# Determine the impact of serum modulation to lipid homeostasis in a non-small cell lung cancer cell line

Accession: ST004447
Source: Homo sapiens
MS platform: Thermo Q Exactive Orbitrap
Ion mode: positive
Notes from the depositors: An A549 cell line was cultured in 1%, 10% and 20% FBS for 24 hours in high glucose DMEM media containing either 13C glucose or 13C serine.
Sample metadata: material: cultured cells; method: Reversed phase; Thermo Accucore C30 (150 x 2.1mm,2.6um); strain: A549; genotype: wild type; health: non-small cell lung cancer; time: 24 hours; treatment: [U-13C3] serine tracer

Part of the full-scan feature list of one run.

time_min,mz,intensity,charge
14.85,1111.613,1.3e5,1
14.86,663.675,1.1e5,1
14.87,303.304,3.7e5,1
14.87,384.402,3.6e5,-
14.87,791.306,3.1e5,1
14.87,819.337,1.3e5,1
14.87,240.232,1.2e5,-
14.87,296.294,1.1e5,-
14.87,250.038,1.0e5,-
14.88,778.230,6.8e5,1
14.88,796.261,3.7e5,1
14.88,327.141,9.2e4,-
14.89,369.336,1.3e5,-
14.89,554.514,1.1e5,1
14.94,750.503,1.2e5,-
14.98,606.449,1.2e5,-
14.99,441.297,2.6e5,-
15.03,488.394,1.2e5,-
15.06,754.537,1.1e5,-
15.07,385.273,7.4e5,1
15.07,419.315,6.0e5,-
15.07,911.480,4.2e5,1
15.07,673.527,3.6e5,1
15.07,867.517,2.5e5,1
15.12,433.331,1.8e5,-
15.12,420.318,1.5e5,-
15.12,350.341,1.0e5,-
15.13,704.522,5.0e5,1
15.14,647.422,2.8e5,1
15.14,580.433,1.3e5,-
15.16,810.527,9.7e4,1
15.20,329.156,1.6e5,-
15.21,326.128,2.2e5,-
15.21,348.201,1.6e5,-
15.22,271.115,1.1e5,-
15.26,682.459,1.8e5,1
15.26,665.432,1.0e5,1
15.29,676.490,1.1e5,-
15.29,666.506,9.8e4,-
15.30,860.543,3.4e5,1
